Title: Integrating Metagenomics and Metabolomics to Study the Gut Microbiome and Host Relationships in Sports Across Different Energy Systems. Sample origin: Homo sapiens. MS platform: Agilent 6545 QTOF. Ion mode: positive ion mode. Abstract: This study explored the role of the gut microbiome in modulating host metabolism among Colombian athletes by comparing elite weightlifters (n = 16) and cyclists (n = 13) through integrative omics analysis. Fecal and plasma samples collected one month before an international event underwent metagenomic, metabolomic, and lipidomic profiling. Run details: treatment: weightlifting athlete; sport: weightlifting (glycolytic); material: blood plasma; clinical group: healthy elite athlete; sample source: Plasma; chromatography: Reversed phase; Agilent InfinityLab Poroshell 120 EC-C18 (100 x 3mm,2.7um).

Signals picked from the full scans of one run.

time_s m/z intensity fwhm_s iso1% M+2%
568 1080.435 1.2e3 15 - -
568 1088.440 1.2e3 9 - -
569 372.243 7.3e3 4 26 -
569 1079.186 7.1e3 8 24 -
569 1079.374 6.1e3 11 22 -
569 1087.252 5.6e3 8 26 -
569 1087.380 4.2e3 7 36 -
569 1015.644 3.7e3 8 - -
569 1016.001 3.2e3 9 30 -
569 1078.935 3.1e3 11 136 -
569 1015.951 3.0e3 7 - -
569 1079.558 2.9e3 5 60 -
569 959.391 2.5e3 7 - -
569 1079.618 2.4e3 7 - -
569 1008.465 2.4e3 5 - -
569 1071.373 2.1e3 12 - -
569 966.501 1.7e3 9 - -
569 959.449 1.6e3 13 - -
569 1015.537 1.6e3 7 267 -
569 1086.180 1.4e3 9 - -
569 1015.581 1.4e3 15 - -
569 1079.680 1.4e3 5 121 -
569 1016.884 1.4e3 5 - -
569 1087.702 1.3e3 5 91 -
569 966.455 1.3e3 10 - -
569 1016.184 1.3e3 9 - -
569 433.333 1.1e3 8 - -
570 1015.765 4.4e3 8 - -
570 1079.002 4.2e3 13 93 -
570 1087.312 3.8e3 9 34 -
570 1016.062 3.4e3 8 41 -
570 1087.498 2.9e3 9 - -
570 1071.435 2.9e3 8 - -
570 1008.235 2.2e3 8 - -
570 1016.116 2.2e3 6 56 -
570 1071.564 1.5e3 14 - -
570 1016.132 1.5e3 12 - -
570 1009.813 1.3e3 4 - -
570 359.184 1.2e3 7 - -
570 520.339 1.2e3 12 - -
570 1082.806 1.1e3 8 - -
571 1071.053 3.3e3 8 - -
571 1071.184 3.0e3 9 - -
571 1071.244 2.7e3 13 - -
571 1071.123 2.5e3 10 - -
571 1071.308 2.4e3 10 - -
571 1070.998 2.2e3 8 - -
571 959.336 1.9e3 7 - -
571 1073.056 1.7e3 8 - -
571 1008.346 1.6e3 9 - -
571 1008.181 1.6e3 7 - -
571 184.074 1.4e3 9 - -
571 1071.620 1.4e3 3 - -
571 1073.127 1.3e3 9 - -
571 1072.737 1.3e3 8 - -
571 1079.740 1.2e3 7 - -
571 966.613 1.1e3 11 - -
572 87.924 1.7e3 24 - -
572 1086.162 1.4e3 10 - -
572 1072.931 1.3e3 6 - -
572 1072.808 1.3e3 7 - -
572 1072.873 1.3e3 14 - -
573 235.133 1.7e3 13 - -
573 1086.811 1.7e3 9 - -
574 1087.565 1.8e3 4 - -
574 1071.488 1.1e3 17 - -
575 316.286 3.4e3 5 18 -
575 415.320 1.5e3 4 - -
575 1072.685 1.2e3 12 - -
577 417.265 2.9e3 3 - -
577 85.941 1.3e3 10 - -
578 272.260 2.2e3 5 - -
578 299.222 1.5e3 7 - -
579 105.034 4.4e3 5 - -
580 77.039 2.7e3 9 - -
580 1015.950 1.2e3 14 - -
581 368.281 3.1e3 5 - -
581 582.248 2.7e3 6 - -
581 583.255 2.2e3 8 46 -
582 112.099 1.3e3 46 - -
582 1079.069 1.2e3 11 - -
583 209.154 1.3e3 5 - -
583 165.055 1.1e3 24 - -
584 1078.933 1.4e3 13 - -
585 228.269 3.6e3 6 22 -
585 414.322 1.6e3 5 - -
585 1079.052 1.2e3 7 - -
586 118.098 1.2e3 28 - -
588 394.296 4.7e3 4 31 -
588 85.944 2.5e3 11 - -
589 96.938 1.1e3 24 - -
590 311.222 2.3e3 4 - -
590 128.950 1.9e3 6 - -
590 313.322 1.4e3 5 - -
591 585.270 2.6e3 4 - -
591 235.133 2.4e3 5 - -
591 346.008 1.5e3 7 - -
591 318.330 1.2e3 7 - -
593 313.220 2.0e3 4 - -
593 1079.446 1.7e3 9 - -
